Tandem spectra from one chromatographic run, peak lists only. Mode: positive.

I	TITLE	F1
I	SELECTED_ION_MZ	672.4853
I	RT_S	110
质荷比  相对强度
184.079  100.00
282.016  5.85
311.259  5.85
450.323  5.85
467.404  5.85
483.266  5.85
489.424  17.55
613.407  23.40
648.472  23.40
672.486  38.99
END

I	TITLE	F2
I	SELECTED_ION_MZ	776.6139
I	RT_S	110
质荷比  相对强度
86.097  2.28
104.109  0.91
184.077  55.66
185.091  1.36
522.373  1.36
635.564  1.82
672.504  1.36
758.607  3.87
774.200  1.82
776.619  100.00
END

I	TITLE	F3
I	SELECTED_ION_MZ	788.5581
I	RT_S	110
质荷比  相对强度
71.076  1.35
86.097  2.03
184.081  100.00
185.082  13.57
186.085  6.70
647.538  3.36
729.523  2.03
758.622  2.03
770.583  3.80
776.615  29.03
END

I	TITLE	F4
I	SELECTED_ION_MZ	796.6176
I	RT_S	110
质荷比  相对强度
86.096  4.21
184.081  67.33
185.080  6.32
186.083  4.21
262.064  6.32
655.606  6.32
737.471  10.53
778.566  16.10
788.634  100.00
796.622  63.38
END

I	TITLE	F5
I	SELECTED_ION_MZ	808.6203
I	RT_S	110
质荷比  相对强度
86.099  1.27
184.079  41.65
185.084  0.64
625.548  0.64
667.546  0.80
749.530  0.91
808.618  100.00
END

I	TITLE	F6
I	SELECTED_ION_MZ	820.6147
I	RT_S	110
质荷比  相对强度
59.909  1.03
184.079  49.90
220.278  2.06
625.541  3.10
651.564  2.06
679.578  7.47
749.549  2.06
802.563  3.10
803.610  2.06
808.626  100.00
END

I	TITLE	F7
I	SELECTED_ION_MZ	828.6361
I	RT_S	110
质荷比  相对强度
184.075  100.00
202.813  13.58
276.128  13.58
283.041  13.58
306.728  13.58
327.022  13.58
679.611  27.17
769.534  27.17
810.654  54.34
820.640  54.34
END

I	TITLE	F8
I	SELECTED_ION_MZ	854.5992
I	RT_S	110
质荷比  相对强度
157.842  8.50
184.079  42.50
274.999  8.50
312.741  8.50
343.997  8.50
385.293  8.50
599.533  17.00
795.492  17.00
828.614  17.00
854.596  100.00
END

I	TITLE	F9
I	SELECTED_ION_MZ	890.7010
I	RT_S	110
质荷比  相对强度
181.111  6.70
184.083  34.45
186.083  6.70
251.048  6.70
332.322  6.70
359.287  6.70
389.345  6.70
402.710  6.70
854.613  20.09
890.696  100.00
END

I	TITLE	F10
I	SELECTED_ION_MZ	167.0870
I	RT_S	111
质荷比  相对强度
65.042  11.99
67.055  26.54
77.042  11.99
80.052  19.98
93.059  15.98
94.068  100.00
122.064  79.25
148.070  11.99
149.077  19.98
150.065  48.34
END

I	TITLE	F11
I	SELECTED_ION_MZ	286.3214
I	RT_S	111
质荷比  相对强度
44.050  12.32
45.038  12.32
57.070  36.94
62.064  24.63
89.061  24.63
122.062  24.63
150.057  24.63
243.098  36.94
268.300  36.94
286.323  100.00
END

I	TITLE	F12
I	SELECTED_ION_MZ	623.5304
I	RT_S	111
质荷比  相对强度
85.104  13.42
95.097  13.42
117.076  13.42
119.088  13.42
131.089  26.83
184.079  26.83
286.323  26.83
313.285  26.83
339.324  26.83
623.526  100.00
END

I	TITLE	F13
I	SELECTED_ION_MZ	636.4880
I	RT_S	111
质荷比  相对强度
150.177  16.09
184.079  80.47
185.240  16.09
286.949  16.09
314.059  16.09
352.851  16.09
401.191  16.09
493.418  16.09
495.462  100.00
623.539  32.18
END

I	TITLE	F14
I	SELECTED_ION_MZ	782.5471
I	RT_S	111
质荷比  相对强度
86.099  4.39
184.079  100.00
185.084  1.44
262.057  1.44
496.354  1.15
623.543  1.44
641.537  6.41
723.531  2.34
END

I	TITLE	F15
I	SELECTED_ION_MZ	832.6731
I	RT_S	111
质荷比  相对强度
41.001  1.49
86.099  2.97
99.994  1.49
184.079  100.00
522.395  2.97
577.530  4.46
623.564  2.97
773.543  2.97
814.636  2.97
816.647  7.40
END

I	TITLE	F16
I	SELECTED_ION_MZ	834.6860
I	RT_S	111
质荷比  相对强度
60.082  2.01
86.101  1.00
104.109  1.00
184.081  100.00
185.087  2.01
186.081  3.01
520.358  2.01
693.575  2.01
832.044  3.01
832.608  20.58
END

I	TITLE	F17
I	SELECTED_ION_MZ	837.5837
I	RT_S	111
质荷比  相对强度
184.077  100.00
185.080  12.09
186.083  6.27
262.057  4.18
263.070  4.18
693.571  4.18
752.561  4.18
778.523  4.18
819.597  4.18
834.637  50.37
END

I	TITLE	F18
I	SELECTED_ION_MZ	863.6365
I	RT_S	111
质荷比  相对强度
85.966  3.79
86.096  7.58
104.963  3.79
118.000  3.79
184.079  100.00
185.084  18.96
651.561  7.58
804.619  7.58
846.591  7.58
860.960  7.58
END

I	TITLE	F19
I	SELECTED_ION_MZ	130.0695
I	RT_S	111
质荷比  相对强度
51.026  2.91
53.049  2.91
57.061  2.91
61.032  2.91
77.041  42.21
102.053  5.82
103.057  68.21
105.049  5.82
128.056  8.73
130.072  100.00
END

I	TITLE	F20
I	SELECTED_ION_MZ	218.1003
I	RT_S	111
质荷比  相对强度
55.056  2.33
91.053  3.50
118.064  9.60
128.056  3.50
130.069  12.74
145.080  100.00
146.064  7.57
147.061  31.93
157.082  7.32
173.077  3.50
END

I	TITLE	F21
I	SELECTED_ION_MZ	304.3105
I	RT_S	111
质荷比  相对强度
58.067  25.05
69.073  12.52
74.060  12.52
91.060  100.00
111.113  12.52
145.087  12.52
212.243  61.87
256.263  12.52
286.118  12.52
304.308  35.33
END

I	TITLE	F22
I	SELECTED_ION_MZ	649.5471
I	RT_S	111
质荷比  相对强度
58.054  12.73
67.056  25.46
91.057  12.73
109.927  12.73
184.075  100.00
185.083  50.93
212.249  25.46
458.131  25.46
508.465  25.46
649.549  63.33
END

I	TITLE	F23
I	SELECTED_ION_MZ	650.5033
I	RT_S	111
质荷比  相对强度
86.099  1.61
184.081  100.00
650.495  25.95
END

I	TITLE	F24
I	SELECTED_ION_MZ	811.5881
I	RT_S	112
质荷比  相对强度
86.101  4.30
184.079  100.00
185.080  12.50
186.085  6.46
262.066  6.46
360.284  4.30
514.944  4.30
522.369  4.30
784.617  10.76
802.618  17.17
END

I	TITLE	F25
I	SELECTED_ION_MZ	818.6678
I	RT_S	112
质荷比  相对强度
86.101  4.95
87.103  9.91
119.892  4.95
120.996  4.95
184.081  96.34
243.973  4.95
339.311  4.95
677.564  29.83
800.573  9.91
811.634  100.00
END

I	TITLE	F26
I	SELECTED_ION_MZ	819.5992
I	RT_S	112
质荷比  相对强度
121.869  16.34
184.081  100.00
185.083  16.34
203.251  16.34
242.988  16.34
269.875  16.34
271.264  16.34
677.542  32.68
678.585  49.03
801.560  32.68
END

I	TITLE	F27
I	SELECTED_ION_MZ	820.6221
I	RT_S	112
质荷比  相对强度
86.073  4.83
184.081  48.27
549.518  9.66
637.499  9.66
678.589  14.48
679.589  55.62
761.497  9.66
802.571  9.66
803.566  14.48
820.623  100.00
END

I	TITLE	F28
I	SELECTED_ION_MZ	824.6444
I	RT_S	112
质荷比  相对强度
184.079  100.00
185.087  5.82
214.194  5.82
231.807  5.82
679.614  23.29
683.628  11.65
765.492  17.48
806.601  36.20
807.559  11.65
820.603  23.17
END

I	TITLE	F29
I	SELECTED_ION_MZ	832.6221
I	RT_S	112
质荷比  相对强度
125.008  1.77
184.081  56.69
494.339  1.77
577.539  1.77
683.662  1.77
765.539  1.77
773.512  1.77
806.617  1.77
824.617  5.94
832.632  100.00
END

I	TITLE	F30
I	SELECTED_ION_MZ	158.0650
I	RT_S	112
质荷比  相对强度
46.029  4.81
57.070  4.81
77.041  19.23
102.048  4.81
103.057  19.23
105.045  4.81
115.062  4.81
128.059  4.81
130.066  100.00
143.083  9.61
END

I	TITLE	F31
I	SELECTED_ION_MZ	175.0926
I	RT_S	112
质荷比  相对强度
44.052  3.25
59.050  3.25
77.041  9.74
104.050  18.77
130.067  100.00
132.049  92.82
146.067  6.49
156.067  6.49
157.075  12.99
158.061  12.99
END

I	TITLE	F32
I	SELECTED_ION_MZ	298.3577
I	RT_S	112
质荷比  相对强度
57.071  1.72
61.009  5.43
74.098  5.96
75.028  2.58
97.031  3.44
119.038  2.58
130.071  2.58
136.067  100.00
145.038  2.58
298.361  46.92
END

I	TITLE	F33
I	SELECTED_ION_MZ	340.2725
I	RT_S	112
质荷比  相对强度
68.054  8.48
69.075  8.48
114.098  33.94
136.065  63.23
209.168  42.43
226.199  16.97
227.185  25.46
298.353  56.98
322.264  100.00
340.270  42.43
END

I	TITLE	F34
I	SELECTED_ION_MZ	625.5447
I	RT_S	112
质荷比  相对强度
67.056  9.70
79.058  9.70
131.085  19.40
209.166  19.40
221.088  19.40
322.266  19.40
339.303  48.51
340.280  19.40
341.323  19.40
625.552  100.00
END

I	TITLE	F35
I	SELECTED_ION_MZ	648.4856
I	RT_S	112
质荷比  相对强度
133.096  6.06
177.120  3.03
184.081  100.00
221.190  3.03
265.162  6.06
279.193  3.03
325.950  3.03
339.303  3.03
415.232  3.03
507.458  9.09
END

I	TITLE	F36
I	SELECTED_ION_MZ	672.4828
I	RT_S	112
质荷比  相对强度
50.060  15.22
86.097  15.22
133.085  15.22
146.989  30.44
184.075  89.50
300.959  15.22
489.399  30.44
613.376  45.65
648.472  30.44
672.478  100.00
END

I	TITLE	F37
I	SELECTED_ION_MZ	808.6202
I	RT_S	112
质荷比  相对强度
86.097  1.02
184.079  51.07
185.083  0.65
667.542  1.30
749.549  1.21
808.618  100.00
END

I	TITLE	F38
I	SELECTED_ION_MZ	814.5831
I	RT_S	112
质荷比  相对强度
184.079  39.55
185.085  2.15
363.304  1.44
503.322  1.44
673.543  1.44
755.524  1.44
796.629  1.44
808.614  100.00
END

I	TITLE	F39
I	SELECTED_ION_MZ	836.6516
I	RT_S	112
质荷比  相对强度
118.967  0.59
184.079  55.66
185.080  1.76
186.085  1.76
262.071  1.17
385.304  1.17
695.526  1.17
777.558  1.17
814.667  10.27
836.659  100.00
END

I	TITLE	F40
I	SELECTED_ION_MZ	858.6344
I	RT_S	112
质荷比  相对强度
86.100  2.56
184.073  29.52
199.103  2.56
245.970  2.56
648.457  5.11
717.604  5.11
760.609  5.11
814.623  5.11
836.655  100.00
858.639  42.55
END

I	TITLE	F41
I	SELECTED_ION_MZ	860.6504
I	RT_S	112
质荷比  相对强度
53.081  2.96
75.937  2.96
184.075  57.62
262.052  2.96
346.962  2.96
370.170  2.96
396.403  2.96
814.559  5.91
858.639  11.82
860.642  100.00
END

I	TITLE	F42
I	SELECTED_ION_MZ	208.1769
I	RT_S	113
质荷比  相对强度
59.052  4.37
81.064  4.37
98.068  4.37
134.084  4.37
136.082  4.37
142.091  4.37
178.133  8.73
192.144  21.83
193.156  39.70
208.180  100.00
END

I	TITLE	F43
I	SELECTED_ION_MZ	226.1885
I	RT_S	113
质荷比  相对强度
45.035  50.00
57.073  100.00
59.049  50.00
67.055  50.00
69.070  25.00
77.038  50.00
79.052  50.00
107.052  50.00
193.156  50.00
208.184  75.00
END

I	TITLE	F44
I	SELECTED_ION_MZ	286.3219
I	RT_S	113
质荷比  相对强度
43.054  18.87
44.053  28.32
45.033  18.87
57.076  18.87
62.062  28.32
71.087  18.87
85.103  18.87
89.063  28.32
268.314  57.08
286.318  100.00
END

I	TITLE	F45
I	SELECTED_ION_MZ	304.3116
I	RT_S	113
质荷比  相对强度
45.033  5.07
58.067  20.26
65.017  5.07
69.069  5.07
74.061  5.07
91.057  100.00
212.247  54.15
243.094  10.13
268.314  10.13
304.311  63.09
END

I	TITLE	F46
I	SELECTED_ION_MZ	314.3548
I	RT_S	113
质荷比  相对强度
44.050  66.68
57.068  66.68
62.065  33.34
71.958  33.34
89.038  33.34
91.062  33.34
97.028  33.34
100.042  33.34
136.065  66.68
296.345  100.00
END

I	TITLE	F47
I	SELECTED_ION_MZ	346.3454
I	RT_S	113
质荷比  相对强度
42.033  33.33
43.018  33.33
57.071  33.33
60.047  66.65
95.085  33.33
97.103  33.33
98.989  100.00
310.320  66.65
314.349  66.65
328.340  100.00
END

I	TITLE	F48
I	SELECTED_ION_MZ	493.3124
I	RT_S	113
质荷比  相对强度
135.121  11.83
137.003  11.83
149.142  11.83
155.026  11.83
206.143  11.83
229.051  11.83
247.239  11.83
265.263  23.66
339.304  100.00
475.309  47.31
END

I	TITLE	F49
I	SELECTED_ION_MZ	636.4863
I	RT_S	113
质荷比  相对强度
133.092  12.54
168.174  12.54
184.079  62.70
185.087  12.54
200.104  12.54
221.927  12.54
310.887  12.54
339.304  25.07
346.120  12.54
495.462  100.00
END

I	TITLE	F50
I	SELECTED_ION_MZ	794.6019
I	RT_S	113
质荷比  相对强度
184.079  49.93
185.084  5.68
336.900  5.68
495.462  8.51
611.516  5.68
635.518  5.68
652.580  5.68
653.586  69.04
735.514  11.35
794.609  100.00
END

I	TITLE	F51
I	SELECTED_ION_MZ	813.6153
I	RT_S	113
质荷比  相对强度
184.081  100.00
185.087  21.32
361.282  12.79
362.296  12.79
502.314  12.79
653.568  25.18
672.537  17.06
728.552  8.53
754.529  8.53
794.609  34.93
END

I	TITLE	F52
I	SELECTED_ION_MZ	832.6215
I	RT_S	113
质荷比  相对强度
60.083  0.76
71.070  0.76
184.081  74.32
361.288  1.52
504.351  1.52
522.389  1.52
577.141  1.52
773.505  1.52
813.646  7.40
832.620  100.00
END

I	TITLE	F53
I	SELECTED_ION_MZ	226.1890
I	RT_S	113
质荷比  相对强度
59.049  50.00
69.074  50.00
79.057  50.00
81.076  100.00
83.089  50.00
95.069  50.00
97.109  50.00
107.061  50.00
120.060  50.00
121.107  50.00
END

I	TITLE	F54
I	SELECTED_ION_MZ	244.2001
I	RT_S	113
质荷比  相对强度
67.054  50.49
69.070  56.49
81.070  53.42
83.087  89.65
86.064  30.66
95.088  39.28
97.106  24.52
107.087  30.66
130.071  100.00
180.184  47.44
END

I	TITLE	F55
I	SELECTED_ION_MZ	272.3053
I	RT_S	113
质荷比  相对强度
41.041  25.00
43.057  25.00
57.071  50.00
62.060  75.00
71.086  50.00
81.073  50.00
93.072  50.00
107.086  50.00
214.271  50.00
272.304  100.00
END

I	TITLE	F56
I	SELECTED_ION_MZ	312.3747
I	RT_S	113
质荷比  相对强度
41.039  1.25
58.067  1.25
60.082  4.98
70.068  1.25
71.088  1.25
81.074  2.49
84.080  1.25
119.087  1.25
294.335  2.49
312.378  100.00
END

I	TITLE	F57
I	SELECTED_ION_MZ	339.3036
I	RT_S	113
质荷比  相对强度
60.045  100.00
67.056  33.33
69.076  66.65
83.096  33.33
93.074  66.65
95.097  33.33
97.070  33.33
109.112  33.33
111.115  33.33
167.075  33.33
END

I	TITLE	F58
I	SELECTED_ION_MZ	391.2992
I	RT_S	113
质荷比  相对强度
65.039  8.30
71.080  8.30
149.027  100.00
167.037  16.60
184.051  8.30
186.939  8.30
260.091  8.30
266.978  7.12
271.213  8.30
305.727  8.30
END

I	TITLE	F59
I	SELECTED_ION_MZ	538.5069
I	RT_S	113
质荷比  相对强度
85.028  40.01
137.015  20.00
209.035  40.01
223.092  40.01
281.059  100.00
282.070  40.01
283.070  100.00
328.979  40.01
417.058  60.04
505.118  40.01
END

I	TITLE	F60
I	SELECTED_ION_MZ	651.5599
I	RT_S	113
质荷比  相对强度
60.086  1.00
84.078  1.00
86.096  2.01
87.094  1.00
97.103  1.00
125.002  2.01
133.108  1.00
184.077  100.00
185.078  17.18
252.056  2.01
END

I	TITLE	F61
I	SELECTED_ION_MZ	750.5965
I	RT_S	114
质荷比  相对强度
86.100  1.55
184.077  73.68
185.086  8.07
186.093  2.32
496.369  3.09
504.364  2.32
609.498  3.09
651.496  4.39
732.575  3.09
750.596  100.00
END

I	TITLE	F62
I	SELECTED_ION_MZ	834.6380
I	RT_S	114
质荷比  相对强度
184.079  60.69
185.084  2.46
186.085  0.98
262.062  0.98
609.516  0.98
625.538  1.48
679.601  0.98
693.557  0.98
750.593  13.17
834.645  100.00
END

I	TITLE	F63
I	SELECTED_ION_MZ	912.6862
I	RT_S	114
质荷比  相对强度
184.077  19.31
185.076  2.24
262.050  2.24
307.203  2.24
459.845  2.24
468.212  2.24
623.522  2.24
693.590  2.24
834.637  100.00
912.687  32.86
END

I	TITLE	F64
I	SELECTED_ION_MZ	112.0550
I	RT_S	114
质荷比  相对强度
42.036  20.00
52.021  20.00
56.051  39.99
67.030  20.00
68.017  39.99
69.047  39.99
82.051  60.01
83.058  60.01
94.043  39.99
95.029  100.00
END

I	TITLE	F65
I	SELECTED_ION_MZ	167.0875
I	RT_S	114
质荷比  相对强度
42.036  9.95
65.040  12.44
67.057  35.01
77.038  12.44
80.050  28.74
94.067  77.88
121.076  12.44
122.063  100.00
149.077  23.69
150.060  66.31
END

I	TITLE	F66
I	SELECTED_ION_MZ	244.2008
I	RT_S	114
质荷比  相对强度
55.057  35.57
69.070  56.54
81.070  71.97
83.087  100.00
95.088  53.22
97.107  30.98
107.089  29.88
121.103  39.16
130.069  44.02
180.180  66.36
END

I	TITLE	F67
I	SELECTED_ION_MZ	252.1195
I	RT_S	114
质荷比  相对强度
41.037  4.09
43.018  16.37
55.046  4.09
59.050  4.09
83.050  8.18
101.062  29.83
136.064  100.00
163.156  12.28
196.079  8.18
224.099  8.18
END

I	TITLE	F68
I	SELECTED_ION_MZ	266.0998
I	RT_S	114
质荷比  相对强度
43.019  4.03
59.051  8.07
59.949  4.03
73.026  4.03
78.986  4.03
87.042  4.03
103.045  4.03
119.038  8.07
128.073  8.07
136.068  100.00
END

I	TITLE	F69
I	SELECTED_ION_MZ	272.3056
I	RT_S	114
质荷比  相对强度
43.057  33.33
44.050  33.33
55.053  33.33
57.072  100.00
70.069  66.67
71.087  66.67
75.026  33.33
85.101  66.67
104.072  66.67
136.064  66.67
END

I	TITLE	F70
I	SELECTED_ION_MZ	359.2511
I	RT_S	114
质荷比  相对强度
60.966  13.59
83.087  13.59
95.086  13.59
97.012  54.35
114.090  13.59
238.229  100.00
269.115  27.17
296.211  40.77
314.228  27.17
342.222  40.77
END

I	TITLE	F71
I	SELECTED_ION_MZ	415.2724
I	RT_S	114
质荷比  相对强度
70.067  26.66
86.097  11.71
134.082  32.79
141.104  37.43
157.140  7.03
169.103  100.00
229.163  9.37
247.182  11.71
282.197  15.00
300.203  7.03
END

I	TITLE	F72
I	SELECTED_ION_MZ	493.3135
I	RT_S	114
质荷比  相对强度
95.088  14.78
134.082  29.57
136.998  29.57
141.104  44.36
155.012  59.13
169.103  44.36
229.161  29.57
265.270  29.57
339.298  100.00
475.309  29.57
END

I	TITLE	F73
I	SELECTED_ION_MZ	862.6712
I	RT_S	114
质荷比  相对强度
86.100  1.05
184.079  53.08
185.081  1.58
860.654  5.23
862.671  100.00
END

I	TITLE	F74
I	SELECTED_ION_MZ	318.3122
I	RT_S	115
质荷比  相对强度
56.025  5.91
57.069  11.83
60.047  100.00
67.055  5.91
69.080  5.91
83.090  11.83
95.086  5.91
100.061  5.91
107.090  5.91
282.292  23.66
END

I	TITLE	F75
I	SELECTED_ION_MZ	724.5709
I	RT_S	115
质荷比  相对强度
60.049  18.58
106.005  18.58
184.079  100.00
185.080  74.33
186.079  37.17
361.303  37.17
364.283  55.74
469.332  37.17
478.347  37.17
583.475  74.33
END

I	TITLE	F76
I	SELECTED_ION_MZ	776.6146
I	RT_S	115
质荷比  相对强度
86.097  1.26
184.077  65.72
185.087  1.67
186.083  1.67
504.354  1.26
522.388  1.26
635.528  1.67
724.566  2.09
758.606  10.52
776.614  100.00
END

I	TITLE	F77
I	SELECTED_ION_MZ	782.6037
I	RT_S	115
质荷比  相对强度
86.100  1.20
184.081  55.66
185.078  0.72
641.529  3.43
723.526  1.22
758.602  0.60
776.614  7.48
782.598  100.00
END

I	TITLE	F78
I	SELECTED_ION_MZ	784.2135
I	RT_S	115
质荷比  相对强度
86.099  1.22
184.081  100.00
185.087  2.96
641.558  1.51
643.553  1.51
782.602  45.90
END

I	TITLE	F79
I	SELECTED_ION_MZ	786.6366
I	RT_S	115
质荷比  相对强度
86.100  0.57
184.079  54.88
784.620  3.12
786.633  100.00
END

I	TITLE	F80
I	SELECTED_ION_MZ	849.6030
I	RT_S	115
质荷比  相对强度
41.941  9.81
184.077  100.00
185.081  9.81
245.067  9.81
366.233  9.81
389.217  9.81
421.732  9.81
520.348  9.81
708.653  29.44
825.622  39.01
END

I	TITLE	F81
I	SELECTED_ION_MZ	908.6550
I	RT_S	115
质荷比  相对强度
73.026  27.91
112.053  13.95
153.986  13.95
156.955  13.95
184.079  55.82
185.074  13.95
186.211  13.95
223.090  13.95
299.218  13.95
861.648  100.00
END

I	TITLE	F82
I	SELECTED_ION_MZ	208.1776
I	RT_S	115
质荷比  相对强度
57.074  5.84
59.046  5.84
66.078  5.84
71.088  5.84
123.072  11.68
136.080  11.68
178.131  17.53
192.151  17.53
193.160  56.74
208.176  100.00
END

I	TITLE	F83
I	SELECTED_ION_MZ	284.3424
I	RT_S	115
质荷比  相对强度
44.049  4.08
45.036  4.08
55.057  4.08
57.071  4.08
58.065  4.08
60.084  6.12
136.067  8.16
208.176  6.12
266.292  6.12
284.343  100.00
END

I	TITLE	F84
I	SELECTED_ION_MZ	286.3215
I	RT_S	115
质荷比  相对强度
43.056  12.04
44.050  18.05
57.070  18.05
59.051  12.04
62.062  12.04
69.069  18.05
71.090  18.05
268.316  30.08
284.338  24.07
286.318  100.00
END

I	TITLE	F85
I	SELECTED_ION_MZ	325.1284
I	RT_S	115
质荷比  相对强度
84.049  50.00
85.028  50.00
113.067  50.00
116.085  50.00
145.057  50.00
268.316  100.00
275.318  50.00
280.098  50.00
286.335  50.00
307.097  50.00
END

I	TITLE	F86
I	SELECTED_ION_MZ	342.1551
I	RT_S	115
质荷比  相对强度
55.017  4.93
69.038  9.86
85.029  100.00
91.046  7.39
97.031  33.15
99.046  9.86
109.033  12.32
115.042  7.39
127.043  38.43
145.053  55.91
END

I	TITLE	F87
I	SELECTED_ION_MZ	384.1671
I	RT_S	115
质荷比  相对强度
69.036  46.48
85.030  94.09
91.038  31.01
97.032  62.01
99.050  31.01
109.033  62.01
127.041  77.49
145.057  100.00
187.064  46.48
223.067  46.48
END

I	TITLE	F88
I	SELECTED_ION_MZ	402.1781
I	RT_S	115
质荷比  相对强度
69.032  12.65
71.016  8.44
73.029  8.44
81.036  12.65
85.030  100.00
97.031  16.87
127.043  93.80
145.053  85.45
163.066  39.55
187.062  12.65
END

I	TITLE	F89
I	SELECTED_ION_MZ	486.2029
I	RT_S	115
质荷比  相对强度
85.030  36.21
97.028  21.73
109.030  21.73
127.040  75.88
145.053  100.00
163.070  28.96
229.079  21.73
253.076  21.73
271.081  21.73
307.122  21.73
END

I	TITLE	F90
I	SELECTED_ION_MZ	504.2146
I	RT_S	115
质荷比  相对强度
64.882  6.32
69.035  6.32
85.033  60.45
91.038  18.95
97.032  12.63
127.041  39.40
145.055  100.00
163.070  60.30
325.129  12.63
487.209  12.63
END

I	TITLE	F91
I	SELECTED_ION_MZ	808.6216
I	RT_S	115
质荷比  相对强度
184.079  40.11
667.553  0.84
749.549  0.93
808.618  100.00
END

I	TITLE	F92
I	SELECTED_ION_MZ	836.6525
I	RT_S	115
质荷比  相对强度
86.101  0.82
125.003  0.82
184.081  58.69
185.085  3.01
186.090  0.82
262.062  1.63
667.553  2.04
695.593  1.22
808.614  67.68
836.655  100.00
END

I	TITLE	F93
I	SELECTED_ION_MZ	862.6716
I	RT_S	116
质荷比  相对强度
86.095  0.96
184.079  47.41
561.845  0.96
836.659  19.58
860.015  0.96
862.672  100.00
END

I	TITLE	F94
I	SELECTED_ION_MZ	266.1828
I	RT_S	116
质荷比  相对强度
48.978  2.87
57.072  2.87
73.030  2.87
101.063  5.75
103.045  2.87
131.039  2.87
136.067  100.00
137.026  2.87
158.034  2.87
169.911  2.46
END

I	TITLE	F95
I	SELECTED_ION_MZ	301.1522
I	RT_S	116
质荷比  相对强度
108.016  100.00
109.001  50.00
125.068  100.00
130.066  100.00
136.065  100.00
137.059  50.00
138.063  50.00
150.067  50.00
162.101  50.00
195.102  50.00
END

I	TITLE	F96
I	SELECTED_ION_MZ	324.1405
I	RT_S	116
质荷比  相对强度
59.051  33.33
69.036  33.33
81.035  33.33
85.029  100.00
87.044  33.33
97.028  100.00
101.096  33.33
104.019  33.33
127.045  66.65
145.058  66.65
END

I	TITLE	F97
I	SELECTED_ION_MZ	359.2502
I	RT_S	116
质荷比  相对强度
55.053  8.30
67.058  8.30
69.077  8.30
72.927  8.30
135.118  16.60
238.225  100.00
253.168  16.60
269.116  24.90
296.224  24.90
342.232  24.90
END

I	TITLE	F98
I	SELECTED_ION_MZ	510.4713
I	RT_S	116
质荷比  相对强度
52.044  7.79
60.079  7.79
85.034  15.59
97.017  7.79
127.119  7.79
193.207  7.79
339.308  15.59
342.219  7.79
349.351  7.79
510.476  100.00
END

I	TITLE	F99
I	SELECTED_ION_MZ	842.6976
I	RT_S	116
质荷比  相对强度
95.060  13.55
117.089  13.55
145.938  13.55
184.079  67.74
223.273  13.55
246.932  13.55
510.483  40.64
701.589  100.00
702.557  27.10
753.425  27.10
END

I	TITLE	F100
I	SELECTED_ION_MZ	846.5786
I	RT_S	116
质荷比  相对强度
125.163  11.23
184.081  100.00
340.718  11.23
406.722  11.23
436.991  11.23
446.190  11.23
701.562  44.91
705.600  33.69
828.537  22.45
842.605  33.69
END

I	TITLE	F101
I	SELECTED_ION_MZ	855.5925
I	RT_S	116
质荷比  相对强度
50.909  19.99
53.994  19.99
133.069  19.99
184.079  100.00
754.559  39.98
770.540  39.98
796.526  39.98
798.614  39.98
837.611  60.00
846.620  39.98
END

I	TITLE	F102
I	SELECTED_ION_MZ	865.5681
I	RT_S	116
质荷比  相对强度
107.855  8.89
184.079  100.00
185.082  8.89
186.081  8.89
262.062  17.79
332.112  8.89
349.932  8.89
780.599  17.79
800.613  17.79
855.619  26.70
END

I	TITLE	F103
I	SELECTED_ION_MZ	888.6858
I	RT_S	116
质荷比  相对强度
77.082  3.85
94.024  7.71
184.083  21.74
185.087  3.85
255.782  3.85
273.281  7.71
460.179  3.85
501.574  7.71
865.679  27.51
888.675  100.00
END

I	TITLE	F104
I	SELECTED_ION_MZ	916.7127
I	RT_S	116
质荷比  相对强度
131.102  16.41
184.081  49.22
215.191  16.41
291.317  16.41
321.948  16.41
379.743  16.41
625.545  49.22
754.578  32.81
888.696  100.00
916.724  94.14
END

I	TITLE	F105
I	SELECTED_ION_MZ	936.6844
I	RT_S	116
质荷比  相对强度
184.077  24.28
283.055  8.09
295.805  8.09
313.303  8.09
386.074  8.09
465.309  8.09
506.214  8.09
681.616  8.09
916.686  32.37
936.682  100.00
END

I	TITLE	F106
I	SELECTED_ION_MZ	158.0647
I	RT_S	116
质荷比  相对强度
41.039  11.95
43.019  5.98
46.030  11.95
75.056  5.98
77.040  17.92
80.962  5.98
91.058  5.98
103.057  63.43
128.049  11.95
130.067  100.00
END

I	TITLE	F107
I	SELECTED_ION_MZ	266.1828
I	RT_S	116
质荷比  相对强度
41.041  3.10
43.053  3.10
59.050  6.20
73.031  6.20
97.069  6.20
103.041  6.20
119.042  6.20
130.072  9.30
136.067  100.00
204.233  6.20
END

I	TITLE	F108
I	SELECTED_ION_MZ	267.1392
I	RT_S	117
质荷比  相对强度
81.045  37.06
98.985  19.87
122.076  100.00
123.083  78.22
124.087  33.13
136.069  33.13
137.066  26.49
139.102  19.87
209.152  26.49
239.155  19.87
END

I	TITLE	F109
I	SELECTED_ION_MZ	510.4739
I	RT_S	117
质荷比  相对强度
85.030  17.16
111.059  4.29
122.070  4.29
124.087  4.29
136.069  4.29
147.078  4.29
182.994  4.29
339.303  8.58
475.294  8.58
510.476  100.00
END

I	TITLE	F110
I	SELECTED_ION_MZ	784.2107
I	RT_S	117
质荷比  相对强度
184.079  100.00
185.085  4.30
186.085  1.31
510.476  1.63
643.543  2.47
END

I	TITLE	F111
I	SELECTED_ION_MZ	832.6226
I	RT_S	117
质荷比  相对强度
86.100  0.98
184.079  69.58
185.082  1.97
522.376  1.97
725.524  1.47
773.536  1.47
783.582  2.46
784.617  67.19
830.039  1.47
832.620  100.00
END

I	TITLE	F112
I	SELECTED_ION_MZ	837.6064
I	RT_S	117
质荷比  相对强度
184.075  100.00
185.084  16.00
262.071  3.36
263.064  3.36
536.139  3.36
696.602  3.36
752.557  5.04
778.512  3.36
832.624  91.80
835.059  3.36
END

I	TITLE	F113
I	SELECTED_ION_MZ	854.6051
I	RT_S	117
质荷比  相对强度
93.038  4.25
94.870  4.25
113.975  4.25
180.067  4.25
184.079  34.42
185.078  8.50
191.867  4.25
795.508  8.50
837.660  100.00
854.609  85.01
END

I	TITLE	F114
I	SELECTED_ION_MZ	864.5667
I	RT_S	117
质荷比  相对强度
86.911  3.10
174.827  3.10
184.077  100.00
185.091  9.31
186.089  3.10
227.028  3.10
262.068  3.10
807.607  6.20
854.629  16.76
861.995  9.31
END

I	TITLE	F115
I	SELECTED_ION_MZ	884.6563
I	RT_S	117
质荷比  相对强度
75.927  1.70
120.160  1.70
125.002  1.70
184.077  44.46
185.074  1.70
186.089  1.70
627.550  5.11
825.583  5.11
864.683  25.12
884.650  100.00
END

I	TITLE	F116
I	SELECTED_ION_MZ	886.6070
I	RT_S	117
质荷比  相对强度
184.083  100.00
262.055  14.56
266.792  7.28
276.857  7.28
348.745  7.28
389.087  7.28
404.902  7.28
406.651  7.28
829.581  14.56
884.675  81.30
END

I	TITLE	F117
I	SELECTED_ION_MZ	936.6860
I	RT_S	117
质荷比  相对强度
123.098  7.31
184.083  14.61
256.018  7.31
313.308  14.61
355.991  7.31
456.310  7.31
566.555  7.31
605.853  7.31
886.666  100.00
936.695  65.23
END

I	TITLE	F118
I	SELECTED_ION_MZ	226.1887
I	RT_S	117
质荷比  相对强度
55.057  71.78
69.076  53.86
71.088  71.78
79.056  71.78
81.074  71.78
83.085  53.86
93.073  71.78
95.090  71.78
97.109  53.86
107.090  100.00
END

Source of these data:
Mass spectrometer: ABI Sciex 6600 TripleTOF
Run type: pooled QC
Run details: treatment: quality control; material: Breast cancer cells; chromatography: Reversed phase; ACQUITY UPLC BEH Amide (100 x 2.1mm,1.7um); sample source: MCF-7 cell
Data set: Untargeted metabolomic profile in control and YEATS4 knockdown MCF-7 cells
